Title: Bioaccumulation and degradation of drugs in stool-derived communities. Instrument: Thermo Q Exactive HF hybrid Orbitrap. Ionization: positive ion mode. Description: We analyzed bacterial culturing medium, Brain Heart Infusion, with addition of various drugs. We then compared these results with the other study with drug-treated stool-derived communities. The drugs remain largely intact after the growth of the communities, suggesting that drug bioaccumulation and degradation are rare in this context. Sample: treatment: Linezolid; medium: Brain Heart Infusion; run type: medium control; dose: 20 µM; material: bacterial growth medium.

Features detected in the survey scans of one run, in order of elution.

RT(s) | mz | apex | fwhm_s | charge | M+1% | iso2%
168 | 192.0867 | 1.3e6 | 4 | - | - | -
168 | 239.1392 | 1.1e6 | 4 | - | - | -
168 | 598.3922 | 9.9e5 | 1 | - | - | -
168 | 292.1501 | 9.6e5 | 3 | - | - | -
168 | 61.0317 | 9.6e5 | 2 | - | - | -
168 | 61.0326 | 8.1e5 | 2 | - | - | -
168 | 504.2302 | 7.2e5 | 5 | - | - | -
168 | 65.0496 | 6.6e5 | 3 | - | - | -
168 | 63.2034 | 6.5e5 | 2 | - | - | -
168 | 63.2043 | 5.5e5 | 2 | - | - | -
168 | 72.0511 | 5.2e5 | 5 | - | - | -
168 | 394.1284 | 4.4e5 | 2 | - | - | -
169 | 362.1561 | 3.1e6 | 2 | - | - | -
169 | 319.1403 | 2.7e6 | 2 | - | - | -
169 | 588.2991 | 2.4e6 | 2 | - | - | -
169 | 428.2869 | 1.8e6 | 4 | - | - | -
169 | 390.1980 | 1.4e6 | 1 | - | - | -
169 | 274.1398 | 1.4e6 | 6 | - | - | -
169 | 398.2041 | 1.3e6 | 2 | - | - | -
169 | 259.1290 | 1.1e6 | 3 | - | - | -
169 | 387.1990 | 9.5e5 | 2 | - | - | -
169 | 226.1550 | 8.7e5 | 2 | - | - | -
169 | 391.1823 | 8.1e5 | 5 | - | - | -
169 | 72.0500 | 6.6e5 | 5 | - | - | -
169 | 349.1804 | 5.5e5 | 2 | - | - | -
169 | 579.8288 | 4.8e5 | 3 | - | - | -
169 | 116.0345 | 4.3e6 | 2 | - | - | -
169 | 453.2459 | 1.6e6 | 3 | - | - | -
169 | 199.0827 | 1.4e6 | 2 | - | - | -
169 | 436.2404 | 1.2e6 | 2 | - | - | -
169 | 134.0579 | 9.3e5 | 1 | - | - | -
169 | 74.0242 | 8.7e5 | 4 | - | - | -
169 | 155.0428 | 8.6e5 | 2 | - | - | -
169 | 299.1006 | 7.5e5 | 2 | - | - | -
169 | 65.0485 | 7.4e5 | 3 | - | - | -
169 | 156.0769 | 7.0e5 | 1 | - | - | -
169 | 647.3601 | 5.5e5 | 1 | - | - | -
169 | 377.2221 | 5.4e5 | 2 | - | - | -
169 | 367.1718 | 5.4e5 | 2 | - | - | -
169 | 202.1228 | 5.1e5 | 26 | - | - | -
169 | 346.1612 | 4.5e5 | 1 | - | - | -
169 | 243.1703 | 4.2e5 | 3 | - | - | -
169 | 114.0664 | 3.5e5 | 5 | - | - | -
170 | 151.0794 | 2.8e6 | 2 | - | - | -
170 | 385.1291 | 2.5e6 | 2 | - | - | -
170 | 620.2775 | 1.9e6 | 2 | - | - | -
170 | 302.1350 | 1.6e6 | 3 | - | - | -
170 | 149.0576 | 1.5e6 | 2 | - | - | -
170 | 162.0761 | 1.4e6 | 4 | - | - | -
170 | 393.2248 | 1.2e6 | 2 | - | - | -
170 | 531.2777 | 1.1e6 | 3 | - | - | -
170 | 85.0289 | 8.8e5 | 1 | - | - | -
170 | 150.0761 | 8.4e5 | 3 | - | - | -
170 | 370.2087 | 8.4e5 | 6 | - | - | -
170 | 131.0340 | 8.1e5 | 1 | - | - | -
170 | 70.0293 | 7.1e5 | 3 | - | - | -
170 | 412.2192 | 6.3e5 | 5 | - | - | -
170 | 241.6578 | 5.6e5 | 2 | - | - | -
170 | 446.2977 | 5.1e5 | 4 | - | - | -
170 | 159.0765 | 4.6e6 | 4 | - | - | -
170 | 359.2404 | 4.3e6 | 4 | 1 | 18 | -
170 | 188.1758 | 3.9e6 | 2 | - | - | -
170 | 389.2509 | 3.2e6 | 3 | 1 | 18 | -
170 | 201.0871 | 2.8e6 | 2 | - | - | -
170 | 678.3210 | 2.5e6 | 2 | 1 | 26 | -
170 | 566.2934 | 2.4e6 | 2 | - | - | -
170 | 283.6505 | 1.9e6 | 2 | - | - | -
170 | 343.1725 | 1.7e6 | 2 | - | - | -
170 | 402.2714 | 1.6e6 | 2 | - | - | -
170 | 275.1253 | 1.6e6 | 3 | - | - | -
170 | 189.0871 | 1.3e6 | 2 | - | - | -
170 | 354.2137 | 1.2e6 | 2 | - | - | -
170 | 359.1925 | 1.1e6 | 2 | - | - | -
170 | 417.1986 | 9.9e5 | 4 | - | - | -
170 | 289.1509 | 9.0e5 | 5 | - | - | -
170 | 347.1562 | 7.7e5 | 4 | - | - | -
170 | 186.1238 | 6.7e5 | 2 | - | - | -
170 | 422.2399 | 6.0e5 | 2 | - | - | -
170 | 290.2087 | 5.8e5 | 4 | - | - | -
170 | 264.1081 | 5.8e5 | 4 | - | - | -
170 | 483.2569 | 4.7e5 | 2 | - | - | -
170 | 499.3239 | 4.6e5 | 3 | - | - | -
170 | 442.3029 | 4.3e5 | 3 | - | - | -
170 | 337.1605 | 4.0e5 | 2 | - | - | -
170 | 196.1751 | 3.8e5 | 3 | - | - | -
170 | 126.0552 | 3.3e5 | 8 | - | - | -
170 | 203.1393 | 4.1e6 | 2 | - | - | -
170 | 301.1508 | 3.2e6 | 2 | - | - | -
170 | 282.1185 | 2.9e6 | 4 | - | - | -
170 | 238.1550 | 2.6e6 | 2 | - | - | -
170 | 204.0981 | 2.5e6 | 2 | - | - | -
170 | 458.2245 | 2.3e6 | 3 | 1 | 23 | -
170 | 373.2561 | 1.8e6 | 2 | - | - | -
170 | 379.2089 | 1.5e6 | 4 | - | - | -
170 | 198.0527 | 1.5e6 | 2 | - | - | -
170 | 408.2343 | 1.1e6 | 2 | - | - | -
170 | 218.1865 | 1.1e6 | 2 | - | - | -
170 | 371.2406 | 1.0e6 | 2 | - | - | -
170 | 419.1777 | 9.4e5 | 2 | - | - | -
170 | 228.1708 | 5.9e5 | 3 | - | - | -
170 | 388.2191 | 5.4e5 | 2 | - | - | -
170 | 113.0712 | 4.9e5 | 2 | - | - | -
170 | 124.0395 | 4.1e5 | 3 | - | - | -
170 | 62.0606 | 3.6e5 | 2 | - | - | -
171 | 227.6549 | 2.1e6 | 3 | 2 | 29 | -
171 | 415.1941 | 1.6e6 | 2 | - | - | -
171 | 131.1293 | 1.6e6 | 2 | - | - | -
171 | 212.1394 | 1.6e6 | 2 | - | - | -
171 | 364.1539 | 1.6e6 | 2 | - | - | -
171 | 511.2507 | 1.4e6 | 3 | 1 | 24 | -
171 | 447.2275 | 1.3e6 | 2 | 2 | 67 | -
171 | 365.2185 | 7.2e5 | 3 | - | - | -
171 | 427.2303 | 5.1e5 | 4 | - | - | -
171 | 99.3035 | 5.0e5 | 2 | - | - | -
171 | 189.1234 | 4.6e5 | 6 | - | - | -
171 | 99.3055 | 4.3e5 | 2 | - | - | -
171 | 529.2728 | 4.2e5 | 2 | - | - | -
171 | 272.1242 | 3.9e5 | 2 | - | - | -
171 | 264.1689 | 3.6e5 | 3 | - | - | -
171 | 552.2305 | 4.3e6 | 2 | 1 | 27 | -
171 | 170.0925 | 3.9e6 | 2 | - | - | -
171 | 326.1826 | 3.8e6 | 3 | 1 | 15 | -
171 | 454.3026 | 2.8e6 | 3 | 1 | 22 | -
171 | 274.2125 | 2.5e6 | 2 | - | - | -
171 | 713.4196 | 2.5e6 | 2 | 1 | 36 | -
171 | 211.1079 | 1.4e6 | 2 | - | - | -
171 | 343.2343 | 1.3e6 | 4 | - | - | -
171 | 164.1289 | 7.7e5 | 2 | - | - | -
171 | 533.2677 | 6.9e5 | 2 | 2 | 76 | -
171 | 232.1293 | 6.4e5 | 2 | - | - | -
171 | 374.2036 | 5.8e5 | 4 | - | - | -
171 | 232.1195 | 4.0e5 | 7 | - | - | -
171 | 287.1716 | 3.7e5 | 2 | - | - | -
171 | 706.3443 | 3.4e5 | 2 | - | - | -
172 | 334.1611 | 4.6e6 | 2 | 1 | 16 | -
172 | 290.1348 | 4.1e6 | 2 | 1 | 10 | -
172 | 644.3076 | 3.5e6 | 2 | 1 | 34 | -
172 | 341.2185 | 3.1e6 | 3 | 1 | 18 | -
172 | 723.3650 | 2.5e6 | 2 | 3 | 103 | -
172 | 463.2040 | 2.3e6 | 2 | 1 | 29 | -
172 | 315.1662 | 2.1e6 | 2 | - | - | -
172 | 403.2302 | 1.8e6 | 7 | 1 | 22 | -
172 | 213.1711 | 1.8e6 | 2 | - | - | -
172 | 502.2987 | 1.7e6 | 2 | 1 | 17 | -
172 | 351.2031 | 1.3e6 | 2 | - | - | -
172 | 319.1502 | 1.3e6 | 3 | - | - | -
172 | 278.1349 | 1.3e6 | 3 | - | - | -
172 | 450.2567 | 1.3e6 | 3 | - | - | -
172 | 519.2928 | 1.1e6 | 3 | 1 | 29 | -
172 | 157.1337 | 9.0e5 | 2 | - | - | -
172 | 131.3328 | 7.4e5 | 3 | - | - | -
172 | 372.1880 | 7.0e5 | 5 | - | - | -
172 | 385.2198 | 6.8e5 | 2 | - | - | -
172 | 507.2688 | 6.7e5 | 2 | - | - | -
172 | 458.2974 | 6.1e5 | 5 | - | - | -
172 | 434.2248 | 6.1e5 | 2 | - | - | -
172 | 596.3769 | 5.2e5 | 3 | - | - | -
172 | 131.3359 | 5.0e5 | 2 | - | - | -
172 | 260.1610 | 4.5e5 | 3 | - | - | -
172 | 460.2338 | 4.3e5 | 2 | - | - | -
172 | 251.6530 | 4.2e5 | 2 | - | - | -
172 | 468.2935 | 3.8e5 | 2 | - | - | -
172 | 252.1079 | 3.8e6 | 5 | 1 | 8 | -
172 | 428.2619 | 2.5e6 | 2 | 1 | 18 | -
172 | 442.7480 | 2.5e6 | 2 | 2 | 40 | -
172 | 443.2184 | 2.2e6 | 3 | 2 | 35 | -
172 | 387.1876 | 2.1e6 | 2 | - | - | -
172 | 234.0974 | 2.0e6 | 5 | - | - | -
172 | 348.0705 | 1.8e6 | 2 | - | - | -
172 | 365.1055 | 1.3e6 | 2 | - | - | -
172 | 428.2143 | 1.1e6 | 3 | - | - | -
172 | 559.2724 | 1.1e6 | 3 | 1 | 22 | -
172 | 444.2817 | 1.0e6 | 4 | - | - | -
172 | 288.2279 | 9.9e5 | 2 | - | - | -
172 | 409.2203 | 9.3e5 | 4 | - | - | -
172 | 214.6346 | 9.2e5 | 2 | - | - | -
172 | 287.1173 | 9.1e5 | 2 | - | - | -
172 | 352.7266 | 9.0e5 | 2 | - | - | -
172 | 679.6845 | 8.3e5 | 2 | 3 | 115 | -
172 | 358.1719 | 8.3e5 | 4 | - | - | -
172 | 485.2350 | 7.8e5 | 3 | - | - | -
172 | 757.3746 | 6.6e5 | 2 | - | - | -
172 | 373.1835 | 6.4e5 | 3 | - | - | -
172 | 268.1656 | 6.4e5 | 3 | - | - | -
172 | 529.3346 | 5.6e5 | 2 | - | - | -
172 | 488.2835 | 5.3e5 | 3 | - | - | -
172 | 405.7817 | 5.2e5 | 2 | - | - | -
172 | 432.2819 | 5.0e5 | 4 | - | - | -
172 | 103.1233 | 4.6e5 | 2 | - | - | -
172 | 423.2235 | 4.0e5 | 3 | - | - | -
172 | 355.7138 | 3.5e5 | 3 | - | - | -
172 | 661.3312 | 2.7e6 | 3 | 3 | 100 | -
172 | 416.2142 | 2.7e6 | 3 | 1 | 19 | -
172 | 600.2989 | 2.2e6 | 2 | 1 | 29 | -
172 | 724.3152 | 1.4e6 | 3 | - | - | -
172 | 403.1824 | 7.4e5 | 3 | - | - | -
172 | 409.2441 | 6.9e5 | 2 | - | - | -
172 | 369.7293 | 4.9e5 | 2 | - | - | -
173 | 405.1982 | 3.3e6 | 3 | 1 | 18 | -
173 | 418.2661 | 1.5e6 | 3 | 1 | 29 | -
173 | 187.1260 | 1.4e6 | 3 | - | - | -
173 | 398.2036 | 1.2e6 | 3 | - | - | -
173 | 384.1880 | 1.1e6 | 4 | - | - | -
173 | 267.1011 | 1.0e6 | 2 | - | - | -
173 | 465.2017 | 7.1e5 | 2 | - | - | -
173 | 300.1666 | 7.1e5 | 3 | - | - | -
173 | 313.6974 | 5.6e5 | 2 | - | - | -
173 | 515.3186 | 4.6e5 | 2 | - | - | -
173 | 390.1775 | 3.8e5 | 2 | - | - | -
173 | 369.2499 | 4.4e6 | 2 | 1 | 21 | -
173 | 179.1285 | 4.2e6 | 2 | 2 | 17 | -
173 | 357.2497 | 4.2e6 | 2 | 1 | 19 | -
173 | 185.1285 | 3.6e6 | 3 | 2 | 15 | -
173 | 414.2713 | 3.4e6 | 2 | 1 | 20 | -
173 | 375.2236 | 3.2e6 | 2 | 1 | 20 | -
173 | 373.2448 | 3.2e6 | 3 | - | - | -
173 | 375.2355 | 2.9e6 | 4 | 1 | 18 | -
173 | 443.7427 | 2.9e6 | 3 | 2 | 45 | -
173 | 294.1674 | 2.3e6 | 2 | - | - | -
173 | 400.2556 | 1.7e6 | 2 | - | - | -
173 | 617.6510 | 1.5e6 | 2 | 3 | 76 | -
173 | 435.2083 | 1.2e6 | 2 | - | - | -
173 | 111.5591 | 1.2e6 | 2 | - | - | -
173 | 425.7246 | 1.1e6 | 2 | - | - | -
173 | 198.0874 | 1.0e6 | 3 | - | - | -
173 | 147.5873 | 9.5e5 | 3 | - | - | -
173 | 111.5616 | 9.4e5 | 2 | - | - | -
173 | 174.1602 | 8.4e5 | 3 | - | - | -
173 | 626.3870 | 7.4e5 | 2 | - | - | -
173 | 250.1657 | 7.2e5 | 2 | - | - | -
173 | 421.1929 | 6.1e5 | 3 | - | - | -
173 | 460.2753 | 6.0e5 | 3 | - | - | -
173 | 68.5461 | 5.5e5 | 2 | - | - | -
173 | 422.7358 | 5.2e5 | 2 | - | - | -
173 | 247.1784 | 4.9e5 | 2 | - | - | -
173 | 318.2027 | 4.7e5 | 5 | - | - | -
173 | 473.3088 | 4.4e5 | 3 | - | - | -
173 | 68.5472 | 4.2e5 | 2 | - | - | -
174 | 360.6875 | 2.8e6 | 2 | 2 | 32 | -
174 | 422.2504 | 2.4e6 | 2 | 1 | 18 | -
174 | 402.2463 | 2.3e6 | 3 | 1 | 18 | -
174 | 472.2900 | 2.0e6 | 2 | - | - | -
174 | 416.2619 | 1.7e6 | 3 | - | - | -
174 | 546.2402 | 1.4e6 | 2 | 1 | 39 | -
174 | 388.2557 | 1.4e6 | 6 | - | - | -
174 | 383.2036 | 1.4e6 | 4 | - | - | -
174 | 413.7629 | 1.2e6 | 2 | - | - | -
174 | 764.3648 | 1.1e6 | 2 | - | - | -
174 | 225.1235 | 1.1e6 | 2 | - | - | -
174 | 589.2828 | 1.1e6 | 2 | - | - | -
174 | 412.2194 | 1.0e6 | 1 | - | - | -
174 | 521.2771 | 9.1e5 | 2 | - | - | -
174 | 489.2307 | 8.2e5 | 4 | - | - | -
174 | 547.2913 | 7.5e5 | 2 | - | - | -
174 | 381.2134 | 7.4e5 | 4 | - | - | -
174 | 229.1549 | 7.1e5 | 3 | - | - | -
174 | 474.2676 | 6.7e5 | 5 | - | - | -
174 | 499.2991 | 6.3e5 | 2 | - | - | -
174 | 61.5447 | 6.0e5 | 2 | - | - | -
174 | 612.3713 | 5.9e5 | 2 | - | - | -
174 | 349.1905 | 5.7e5 | 2 | - | - | -
174 | 295.0960 | 5.6e5 | 2 | - | - | -
174 | 548.2932 | 5.4e5 | 2 | - | - | -
174 | 61.5457 | 5.0e5 | 2 | - | - | -
174 | 224.1394 | 4.7e5 | 3 | - | - | -
174 | 377.1668 | 4.4e5 | 4 | - | - | -
174 | 486.2921 | 4.3e5 | 3 | - | - | -
174 | 459.2933 | 4.0e5 | 4 | - | - | -
174 | 490.2865 | 3.4e5 | 3 | - | - | -
174 | 448.2772 | 3.3e5 | 4 | - | - | -
174 | 331.2090 | 4.4e6 | 2 | 1 | 11 | -
174 | 338.1824 | 4.1e6 | 2 | 1 | 15 | -
174 | 189.1347 | 3.3e6 | 2 | - | - | -
174 | 180.0867 | 2.6e6 | 2 | - | - | -
174 | 382.6862 | 2.3e6 | 2 | 2 | 47 | -
174 | 348.1404 | 2.3e6 | 2 | - | - | -
174 | 345.1770 | 2.2e6 | 2 | - | - | -
174 | 374.2396 | 1.9e6 | 7 | - | - | -
174 | 275.1552 | 1.8e6 | 2 | - | - | -
174 | 631.2762 | 1.6e6 | 2 | 1 | 30 | -
174 | 312.1672 | 1.6e6 | 2 | - | - | -
174 | 490.2147 | 1.3e6 | 3 | - | - | -
174 | 188.1394 | 1.3e6 | 2 | - | - | -
174 | 504.2488 | 1.3e6 | 2 | - | - | -
174 | 462.2199 | 1.2e6 | 2 | - | - | -
174 | 406.1822 | 1.1e6 | 2 | - | - | -
174 | 489.2767 | 1.1e6 | 1 | 2 | 49 | -
174 | 545.2557 | 1.0e6 | 2 | - | - | -
174 | 455.2255 | 9.4e5 | 4 | - | - | -
174 | 485.7723 | 9.4e5 | 3 | - | - | -
174 | 802.4465 | 9.3e5 | 2 | 1 | 49 | -
174 | 386.2038 | 7.9e5 | 2 | - | - | -
174 | 263.6348 | 7.8e5 | 2 | - | - | -
174 | 522.2667 | 7.7e5 | 3 | - | - | -
174 | 318.1297 | 7.6e5 | 5 | - | - | -
174 | 318.6770 | 6.8e5 | 3 | - | - | -
174 | 187.0715 | 6.7e5 | 3 | - | - | -
174 | 275.1351 | 6.2e5 | 2 | - | - | -
174 | 370.1725 | 5.9e5 | 2 | - | - | -
174 | 257.1609 | 5.3e5 | 3 | - | - | -
174 | 265.1947 | 5.2e5 | 3 | - | - | -
174 | 621.8191 | 5.1e5 | 2 | - | - | -
174 | 363.2006 | 4.8e5 | 2 | - | - | -
174 | 87.1002 | 4.7e5 | 7 | - | - | -
174 | 223.0747 | 4.7e5 | 3 | - | - | -
174 | 402.1985 | 4.5e5 | 6 | - | - | -
174 | 240.0976 | 4.2e5 | 3 | - | - | -
174 | 346.2090 | 3.7e5 | 4 | - | - | -
174 | 236.6420 | 3.2e5 | 2 | - | - | -
174 | 328.1063 | 4.3e6 | 2 | 1 | 11 | -
174 | 373.1720 | 3.8e6 | 2 | 1 | 14 | -
174 | 259.1401 | 3.5e6 | 4 | 1 | 12 | -
174 | 163.0715 | 3.1e6 | 2 | - | - | -
174 | 74.0242 | 2.7e6 | 2 | - | - | -
174 | 201.0871 | 1.8e6 | 2 | - | - | -
174 | 208.0817 | 1.3e6 | 2 | - | - | -
174 | 405.7112 | 1.2e6 | 2 | 2 | 38 | -
174 | 304.6518 | 9.0e5 | 2 | - | - | -
174 | 306.1297 | 8.5e5 | 3 | - | - | -
174 | 368.6976 | 7.8e5 | 2 | - | - | -
174 | 323.1451 | 7.0e5 | 4 | - | - | -
174 | 401.7269 | 7.0e5 | 2 | - | - | -
174 | 546.2881 | 6.8e5 | 2 | - | - | -
174 | 523.2249 | 6.5e5 | 2 | - | - | -
174 | 339.1402 | 5.9e5 | 2 | - | - | -
174 | 401.1784 | 5.4e5 | 2 | - | - | -
174 | 700.3259 | 4.8e5 | 3 | - | - | -
174 | 437.2146 | 4.6e5 | 2 | - | - | -
174 | 383.1665 | 4.1e5 | 2 | - | - | -
174 | 365.1824 | 3.9e5 | 2 | - | - | -
174 | 728.6958 | 3.6e5 | 2 | - | - | -
174 | 344.1566 | 3.5e5 | 2 | - | - | -
175 | 178.0711 | 3.7e6 | 2 | - | - | -
175 | 646.6620 | 3.6e6 | 2 | 3 | 98 | -
175 | 310.1764 | 3.6e6 | 2 | 1 | 21 | -
175 | 282.1185 | 3.5e6 | 2 | - | - | -
175 | 324.0593 | 3.4e6 | 2 | 1 | 12 | -
175 | 204.0980 | 2.6e6 | 2 | - | - | -
175 | 133.5844 | 2.0e6 | 2 | - | - | -
175 | 220.0817 | 1.9e6 | 2 | - | - | -
175 | 192.0868 | 1.4e6 | 2 | - | - | -
175 | 112.0508 | 1.2e6 | 2 | - | - | -
175 | 561.2517 | 1.1e6 | 3 | 1 | 25 | -
175 | 125.0711 | 7.1e5 | 2 | - | - | -
175 | 264.1192 | 6.7e5 | 2 | - | - | -
175 | 336.6912 | 6.3e5 | 2 | - | - | -
175 | 556.2983 | 6.3e5 | 2 | 2 | 68 | -
175 | 222.0973 | 6.3e5 | 2 | - | - | -
175 | 389.2152 | 6.2e5 | 2 | - | - | -
175 | 317.1457 | 6.0e5 | 3 | - | - | -
175 | 388.1827 | 5.3e5 | 2 | - | - | -
175 | 306.6896 | 5.1e5 | 2 | - | - | -
175 | 590.2993 | 5.0e5 | 2 | 2 | 94 | -
175 | 132.0657 | 5.0e5 | 2 | - | - | -
175 | 581.8151 | 4.8e5 | 2 | - | - | -
175 | 886.4158 | 4.7e5 | 2 | - | - | -
175 | 449.1880 | 3.7e5 | 3 | - | - | -
175 | 381.1508 | 3.3e5 | 2 | - | - | -
175 | 157.1085 | 4.5e6 | 2 | 2 | 11 | -
175 | 235.0926 | 4.4e6 | 2 | 1 | 9 | -
175 | 295.1138 | 4.0e6 | 2 | 1 | 10 | -
175 | 305.1456 | 3.2e6 | 2 | - | - | -
175 | 250.0923 | 2.0e6 | 2 | - | - | -
175 | 161.1286 | 1.9e6 | 2 | - | - | -
175 | 274.1036 | 1.9e6 | 2 | - | - | -
175 | 259.0927 | 1.3e6 | 2 | - | - | -
175 | 238.0923 | 1.3e6 | 3 | - | - | -
175 | 408.2095 | 1.0e6 | 2 | - | - | -
175 | 249.1452 | 9.5e5 | 2 | - | - | -
175 | 292.1030 | 9.3e5 | 2 | - | - | -
175 | 253.0854 | 9.0e5 | 2 | - | - | -
175 | 555.2052 | 8.9e5 | 2 | - | - | -
175 | 378.1512 | 8.5e5 | 2 | - | - | -
175 | 344.2005 | 8.2e5 | 2 | - | - | -
175 | 324.1842 | 7.7e5 | 2 | - | - | -
175 | 283.1524 | 7.3e5 | 2 | - | - | -
175 | 411.1617 | 6.7e5 | 2 | - | - | -
175 | 323.6652 | 5.5e5 | 2 | - | - | -
175 | 277.6561 | 5.0e5 | 4 | - | - | -
175 | 279.1981 | 4.1e5 | 3 | - | - | -
175 | 392.1664 | 3.7e5 | 2 | - | - | -
175 | 762.4140 | 3.5e5 | 2 | - | - | -
175 | 197.0923 | 3.2e5 | 2 | - | - | -
176 | 276.1192 | 4.3e6 | 2 | 1 | 13 | -
176 | 253.1297 | 3.7e6 | 2 | 1 | 12 | -
176 | 143.1055 | 3.6e6 | 2 | - | - | -
176 | 303.2029 | 3.1e6 | 4 | - | - | -
176 | 136.5897 | 2.7e6 | 2 | - | - | -
176 | 262.1036 | 2.3e6 | 2 | - | - | -
176 | 285.2036 | 2.2e6 | 2 | - | - | -
176 | 646.3234 | 1.6e6 | 2 | - | - | -
176 | 231.0978 | 1.6e6 | 4 | - | - | -
176 | 313.1746 | 1.2e6 | 2 | - | - | -
176 | 309.1294 | 1.2e6 | 2 | - | - | -
176 | 381.7111 | 7.4e5 | 2 | 2 | 67 | -
176 | 435.1725 | 6.6e5 | 2 | - | - | -
176 | 389.1668 | 6.4e5 | 3 | - | - | -
176 | 666.9970 | 5.7e5 | 2 | - | - | -
176 | 171.1129 | 5.2e5 | 2 | - | - | -
176 | 322.1798 | 4.7e5 | 2 | - | - | -
